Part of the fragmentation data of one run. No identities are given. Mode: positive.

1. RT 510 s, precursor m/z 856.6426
224.149 24
248.111 42
362.187 27
366.181 32
475.337 13
479.268 24
489.293 28
502.385 13
602.375 59
603.382 18
616.455 25
715.526 18
743.557 20
856.642 999

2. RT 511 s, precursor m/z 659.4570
383.136 36
439.199 127
481.281 37
495.261 447
496.270 54
551.327 167
599.504 80
601.519 99
607.388 85
608.397 29
616.395 35
657.433 84
657.523 26
659.457 999

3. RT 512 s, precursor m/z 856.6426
224.147 26
248.112 55
362.186 40
366.179 32
475.337 19
479.270 26
489.291 42
502.383 14
602.377 61
603.384 22
616.456 21
715.523 13
743.556 17
856.643 999

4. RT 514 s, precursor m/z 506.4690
123.015 19
134.074 13
183.046 15
246.203 17
322.245 27
364.295 24
434.370 103
435.375 54
437.182 16
439.235 16
490.439 15
503.359 15
504.413 15
506.469 999

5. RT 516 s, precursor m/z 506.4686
123.015 23
181.063 12
322.243 13
335.167 15
364.292 18
434.375 92
435.380 42
504.365 13
504.408 14
506.470 999

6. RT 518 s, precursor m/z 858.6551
248.110 90
262.129 67
362.188 55
376.202 60
479.273 41
489.295 51
602.378 44
603.390 40
618.468 47
856.643 997
858.658 999

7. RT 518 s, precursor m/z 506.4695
177.073 25
179.048 18
181.064 18
209.058 23
235.117 22
237.100 15
381.179 16
432.350 16
434.371 136
435.384 21
436.379 18
503.284 27
506.470 999

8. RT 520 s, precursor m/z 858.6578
210.135 42
248.111 43
262.127 83
362.186 29
376.205 42
489.290 69
504.397 35
602.380 42
603.381 36
616.398 61
618.468 40
731.555 41
856.643 503
858.658 999

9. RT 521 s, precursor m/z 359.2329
100.083 162
359.232 999

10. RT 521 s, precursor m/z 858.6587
210.134 31
248.111 38
262.128 74
362.188 23
376.205 63
489.286 36
602.368 24
616.399 27
618.467 23
619.472 26
731.565 20
732.557 22
856.644 310
858.658 999

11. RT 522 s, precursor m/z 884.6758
210.130 28
262.119 16
376.198 24
475.277 17
489.290 31
546.345 23
616.395 42
617.398 21
644.484 33
729.536 18
758.570 16
882.659 24
884.672 999

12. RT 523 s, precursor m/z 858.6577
210.132 25
248.110 25
262.128 78
376.202 62
377.233 20
489.289 88
490.292 16
602.375 21
616.393 49
617.396 19
618.474 29
731.560 29
856.643 155
858.659 999

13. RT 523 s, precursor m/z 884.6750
210.133 28
262.128 82
352.171 23
376.210 38
419.251 16
489.285 25
490.294 15
546.350 15
588.355 18
616.391 52
619.378 15
644.491 24
729.545 27
884.674 999

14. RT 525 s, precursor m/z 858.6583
210.133 31
262.128 99
376.204 48
489.292 63
490.291 22
504.399 15
576.422 15
616.393 63
617.401 17
618.472 61
731.563 24
855.627 15
856.646 51
858.658 999

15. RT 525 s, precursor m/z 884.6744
210.134 30
224.150 15
248.110 38
262.130 56
376.205 22
460.268 14
489.286 40
489.352 16
490.289 21
616.397 35
617.388 18
644.497 14
882.661 26
884.676 999

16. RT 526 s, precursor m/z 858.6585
210.132 34
262.128 77
362.188 17
376.204 46
463.330 11
489.290 45
504.400 15
602.371 14
616.398 43
617.393 13
618.470 44
731.557 28
856.644 41
858.658 999

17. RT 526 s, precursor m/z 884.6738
210.131 28
248.113 13
262.129 39
376.204 27
489.292 28
490.301 15
588.361 23
602.445 17
616.398 38
617.391 15
644.484 16
645.496 18
757.570 33
884.676 999

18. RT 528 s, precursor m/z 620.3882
142.098 53
224.148 134
239.074 593
240.078 60
366.181 477
367.183 96
393.966 84
455.983 65
475.993 55
477.986 122
479.269 248
540.006 257
558.018 96
620.389 999

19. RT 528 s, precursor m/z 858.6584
210.132 38
262.127 64
263.133 15
376.204 34
377.203 14
489.291 45
616.392 44
617.402 15
618.475 33
731.551 18
732.564 16
855.633 20
856.647 22
858.658 999

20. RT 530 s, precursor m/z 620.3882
142.099 66
224.148 162
239.075 762
240.077 64
246.130 68
366.181 579
367.185 115
393.963 84
475.989 92
477.987 124
479.267 259
540.004 284
558.016 117
620.388 999

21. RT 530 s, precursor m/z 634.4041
124.995 44
210.131 107
225.058 124
232.115 65
239.074 339
240.078 46
352.165 461
353.169 80
355.251 29
479.270 291
480.275 62
632.392 23
634.404 999

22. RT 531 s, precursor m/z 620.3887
224.149 139
239.074 566
240.077 56
246.131 59
366.180 439
367.184 100
393.964 58
475.989 71
477.985 87
479.270 216
480.272 67
540.004 292
558.015 97
620.387 999

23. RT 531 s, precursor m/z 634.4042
124.997 27
156.115 27
210.133 97
225.057 134
232.115 44
239.074 407
240.079 49
250.127 22
352.165 524
353.168 109
479.269 244
480.275 80
632.384 33
634.403 999

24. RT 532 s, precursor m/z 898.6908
142.098 12
248.113 37
362.183 28
366.177 17
479.272 13
489.286 15
490.304 12
602.378 46
603.388 12
632.385 18
634.402 18
658.497 15
896.666 14
898.689 999

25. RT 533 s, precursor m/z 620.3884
224.148 158
239.074 589
240.078 61
246.131 55
366.180 458
367.185 100
393.961 58
475.990 67
477.985 118
479.269 229
480.270 61
540.004 276
558.011 120
620.388 999

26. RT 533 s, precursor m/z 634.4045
124.994 30
210.132 169
225.057 123
232.116 103
239.074 456
240.079 45
250.127 29
352.165 519
353.168 130
355.251 39
479.270 290
480.275 77
632.393 29
634.404 999

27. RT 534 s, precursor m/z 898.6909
224.150 14
248.112 61
362.184 35
366.183 12
447.274 17
489.283 18
560.365 19
602.380 49
603.378 24
658.508 16
757.566 13
786.616 13
896.674 21
898.691 999

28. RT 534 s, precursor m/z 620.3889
224.148 162
239.074 664
240.077 64
246.132 53
366.180 511
367.183 116
415.968 59
455.984 69
475.991 73
477.986 123
479.270 264
540.004 329
558.017 100
620.388 999

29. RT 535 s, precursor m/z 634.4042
124.995 29
156.116 31
210.132 82
225.057 125
232.115 54
239.074 325
240.077 30
352.166 464
353.169 91
479.270 264
480.269 48
632.393 23
634.405 999

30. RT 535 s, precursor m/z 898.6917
224.151 16
248.111 49
249.114 10
362.185 19
366.179 14
447.275 10
489.286 19
490.292 10
602.377 33
603.381 25
658.500 13
785.604 12
896.665 10
898.690 999

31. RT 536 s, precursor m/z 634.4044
156.115 28
210.132 152
225.057 140
232.114 71
239.074 441
240.078 46
250.127 35
352.165 613
353.167 103
355.249 32
479.269 300
480.271 85
632.392 30
634.403 999

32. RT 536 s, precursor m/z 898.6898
224.150 10
248.110 24
362.189 18
366.178 10
489.292 20
560.367 9
602.377 45
603.386 17
644.480 6
658.502 12
757.569 8
785.601 10
896.679 10
898.690 999

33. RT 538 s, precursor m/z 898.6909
224.149 18
248.110 36
362.186 32
366.179 18
479.275 17
489.289 28
544.426 6
560.366 6
602.380 59
603.377 11
658.501 13
757.573 7
896.668 13
898.689 999

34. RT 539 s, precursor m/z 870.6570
210.133 36
224.149 35
248.114 19
262.127 91
352.161 25
362.183 53
479.272 24
489.290 42
516.395 17
616.398 58
616.452 29
715.529 18
743.549 19
870.658 999

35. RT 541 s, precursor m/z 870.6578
224.147 42
262.129 72
326.187 23
362.186 19
479.266 19
489.287 36
516.397 33
602.376 30
616.393 53
616.444 21
617.393 20
632.506 17
868.651 35
870.659 999

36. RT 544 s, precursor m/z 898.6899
224.146 10
239.075 8
248.112 51
362.186 33
366.180 15
479.272 11
489.289 32
490.293 8
602.377 63
603.379 25
658.503 16
659.502 9
785.610 14
898.690 999

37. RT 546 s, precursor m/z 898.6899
224.148 11
246.131 6
248.112 46
362.187 25
363.188 6
366.181 18
479.271 16
489.291 34
490.296 8
602.379 49
603.381 21
658.503 21
785.607 10
898.690 999

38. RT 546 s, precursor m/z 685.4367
277.126 6
311.284 6
425.949 6
481.284 17
617.550 14
618.525 8
620.391 8
627.533 9
647.901 7
682.545 8
683.446 9
683.578 9
685.438 999

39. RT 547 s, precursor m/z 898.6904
224.149 14
248.112 50
249.113 7
362.187 29
366.181 17
479.269 15
489.293 32
544.433 8
602.379 59
603.380 20
658.501 13
659.506 8
785.609 12
898.690 999

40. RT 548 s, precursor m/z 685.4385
181.060 8
197.059 11
311.283 11
481.277 9
617.545 11
618.544 7
620.387 15
629.548 8
650.554 11
651.566 8
652.551 6
683.422 13
683.628 7
685.439 999

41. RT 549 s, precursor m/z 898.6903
224.148 14
248.111 52
249.112 8
362.186 26
366.180 16
479.270 16
489.294 31
490.288 8
544.430 7
602.378 68
603.377 16
658.506 13
785.600 9
898.690 999

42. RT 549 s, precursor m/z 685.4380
123.019 12
255.108 7
269.125 7
297.266 7
481.275 12
617.549 10
618.550 8
620.394 9
628.532 7
629.554 14
650.548 8
683.419 7
683.627 7
685.438 999

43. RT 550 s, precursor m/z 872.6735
224.148 384
248.118 81
262.127 30
326.186 44
362.192 39
489.289 54
490.292 28
602.379 37
616.390 46
632.485 46
746.574 31
868.647 33
870.650 134
872.674 999

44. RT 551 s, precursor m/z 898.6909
224.150 11
248.111 53
362.186 29
366.181 20
479.269 12
489.293 28
490.296 7
602.379 70
603.382 20
658.500 14
659.505 8
757.569 9
785.600 10
898.690 999

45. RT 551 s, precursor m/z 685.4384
163.051 8
193.064 10
197.059 10
481.282 12
627.546 11
629.552 9
665.510 8
683.552 11
683.630 11
685.438 999

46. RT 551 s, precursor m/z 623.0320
239.074 339
366.181 257
393.964 170
413.969 113
415.967 111
455.982 136
475.989 154
477.986 346
540.004 864
541.004 112
558.016 195
620.388 408
621.393 215
623.031 999

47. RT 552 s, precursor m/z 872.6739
224.147 293
225.153 58
248.111 43
262.129 55
326.186 24
489.297 48
602.370 43
616.396 27
618.489 23
632.487 25
633.489 23
869.646 59
870.657 182
872.672 999

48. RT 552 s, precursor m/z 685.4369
123.016 9
182.068 8
237.093 8
271.150 8
275.113 9
481.275 10
609.423 8
617.540 11
620.389 11
627.524 8
682.638 8
683.541 12
683.613 15
685.438 999

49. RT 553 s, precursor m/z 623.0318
239.073 225
366.181 151
393.965 106
413.972 98
415.968 131
455.983 124
475.989 144
477.985 297
540.004 794
541.005 119
558.014 259
620.388 343
621.389 145
623.031 999

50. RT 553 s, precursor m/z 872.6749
224.147 195
248.107 17
262.125 31
265.095 17
326.189 38
362.183 34
489.286 41
490.304 19
602.372 32
618.478 17
632.491 41
869.642 26
870.658 120
872.675 999

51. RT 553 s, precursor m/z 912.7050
206.133 29
262.130 45
391.250 42
419.247 208
420.249 41
489.294 40
546.349 35
562.342 36
616.394 47
618.373 83
619.384 29
620.385 46
785.603 44
912.705 999

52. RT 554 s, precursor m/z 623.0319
239.073 181
331.944 125
366.180 125
393.965 207
413.971 152
415.966 100
455.982 148
475.989 169
477.985 347
540.003 830
541.007 102
558.017 243
620.389 206
623.031 999

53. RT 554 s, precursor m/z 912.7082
262.127 84
292.138 32
293.156 26
419.245 200
420.257 40
489.291 45
546.354 54
562.352 42
616.400 54
618.378 66
619.382 37
620.390 58
672.523 26
912.705 999

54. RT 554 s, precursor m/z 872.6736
210.128 15
224.148 120
248.108 25
362.187 22
376.208 15
489.283 30
602.382 35
618.484 15
632.478 23
633.489 26
731.544 16
869.647 25
870.656 49
872.673 999

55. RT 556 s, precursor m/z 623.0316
239.074 103
331.945 93
351.953 69
393.964 193
413.972 112
415.966 119
455.983 157
475.989 212
477.986 346
540.004 843
541.005 90
558.016 256
620.388 120
623.032 999

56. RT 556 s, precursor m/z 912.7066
262.129 79
292.139 29
376.201 47
419.247 124
420.248 31
489.288 30
490.293 28
519.349 29
546.354 44
562.345 49
616.397 78
618.373 55
620.383 37
912.706 999

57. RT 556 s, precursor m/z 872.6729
210.131 21
224.149 69
248.113 30
262.129 25
362.185 19
602.377 43
603.387 26
616.397 36
618.475 15
632.488 22
759.583 16
869.641 19
870.660 69
872.674 999

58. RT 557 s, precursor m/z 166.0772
83.028 109
95.030 55
106.037 51
107.033 116
123.065 88
124.061 999
125.064 125
148.064 59

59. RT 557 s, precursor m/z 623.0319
289.932 76
331.944 110
351.953 79
393.963 212
413.970 139
415.966 134
455.983 166
457.979 70
475.990 216
477.985 304
540.004 811
541.007 97
558.016 241
623.032 999

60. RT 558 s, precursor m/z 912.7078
262.127 56
292.140 26
376.205 29
419.248 110
420.250 29
489.287 34
546.352 28
562.346 30
616.397 52
618.373 54
620.385 37
672.513 23
785.599 20
912.708 999

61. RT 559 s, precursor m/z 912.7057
262.129 49
292.140 24
376.200 26
419.249 102
489.288 25
562.344 35
616.397 44
617.394 22
618.372 24
619.377 22
620.386 34
672.516 27
910.694 25
912.704 999

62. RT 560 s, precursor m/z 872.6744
224.149 76
226.934 17
248.111 52
284.804 12
362.187 30
377.292 16
489.288 29
518.417 35
602.377 53
616.392 13
618.467 19
632.490 25
870.669 33
872.674 999

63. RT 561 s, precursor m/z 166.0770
83.029 140
107.032 114
123.067 101
124.061 999
125.060 138

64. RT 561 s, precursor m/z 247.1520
107.031 65
124.061 999
136.036 62
148.063 208
165.092 105

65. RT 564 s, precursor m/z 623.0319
289.932 77
331.944 128
351.952 92
393.964 206
413.970 117
415.966 130
455.984 177
457.979 57
475.989 202
477.986 355
540.004 816
541.006 124
558.016 271
623.032 999

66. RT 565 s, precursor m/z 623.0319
289.933 63
331.944 114
351.952 85
393.964 237
413.970 154
415.967 123
455.984 197
457.979 51
475.989 221
477.986 369
540.004 890
541.008 112
558.016 276
623.032 999

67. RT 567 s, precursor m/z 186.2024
74.064 113
81.040 49
146.058 46
148.063 86
186.202 999

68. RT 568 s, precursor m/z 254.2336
81.036 71
95.056 90
97.074 49
137.105 53
156.152 112
172.067 99
196.071 45
198.080 46
210.205 107
211.206 49
212.220 999
213.220 85
254.231 173

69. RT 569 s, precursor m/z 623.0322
289.932 43
331.944 76
351.953 57
393.965 149
395.960 37
413.971 98
415.965 112
455.984 148
475.990 174
477.985 271
540.004 725
541.006 87
558.015 245
623.032 999

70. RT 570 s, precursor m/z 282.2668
69.036 55
95.055 64
97.075 56
109.075 56
170.169 59
238.239 152
240.254 999
241.258 167
282.268 260

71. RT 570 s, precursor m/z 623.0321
289.932 58
331.945 101
351.953 62
393.963 194
413.971 135
415.967 119
455.985 172
457.979 52
475.990 179
477.986 332
540.004 784
541.005 88
558.016 281
623.031 999

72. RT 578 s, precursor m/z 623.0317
289.931 57
331.944 116
351.952 68
393.964 191
413.971 107
415.967 100
455.984 148
457.979 45
475.990 183
477.985 304
540.004 818
541.006 94
558.015 276
623.032 999

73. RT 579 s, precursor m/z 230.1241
107.032 300
116.925 67
117.934 56
118.942 120
119.947 65
124.061 825
148.062 214
149.059 243
150.935 46
172.065 52
189.097 82
230.125 999

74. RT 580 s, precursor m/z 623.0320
289.932 58
331.945 86
351.952 73
393.964 184
413.970 112
415.966 111
455.983 159
457.981 48
475.990 179
477.986 310
540.004 826
541.008 97
558.016 273
623.032 999

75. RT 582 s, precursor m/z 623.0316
289.931 56
331.945 100
351.952 75
393.964 183
413.971 109
415.967 117
455.984 161
457.980 50
475.990 194
477.986 324
540.004 855
541.007 97
558.015 245
623.032 999

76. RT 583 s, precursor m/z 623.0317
289.933 58
331.945 107
351.951 72
393.964 184
413.971 127
415.966 119
455.983 165
457.980 58
475.991 186
477.986 336
540.005 841
541.007 89
558.015 296
623.032 999

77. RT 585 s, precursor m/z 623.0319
289.931 48
331.944 95
351.952 65
393.964 189
413.971 134
415.968 105
455.983 174
457.979 52
475.990 183
477.986 327
540.004 810
541.007 86
558.015 274
623.032 999

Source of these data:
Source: Moorena bouillonii
MS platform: impact HD
Study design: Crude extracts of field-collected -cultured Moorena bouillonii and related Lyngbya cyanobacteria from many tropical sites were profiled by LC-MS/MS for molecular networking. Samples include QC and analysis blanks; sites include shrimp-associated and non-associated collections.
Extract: dichloromethane-methanol (2:1)
Shrimp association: shrimp
Setting: Paracel Islands
Material: cyanobacterial biomass
Latitude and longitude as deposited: 16.85 N, 112.35 E
Data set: Moorena bouillonii extracts
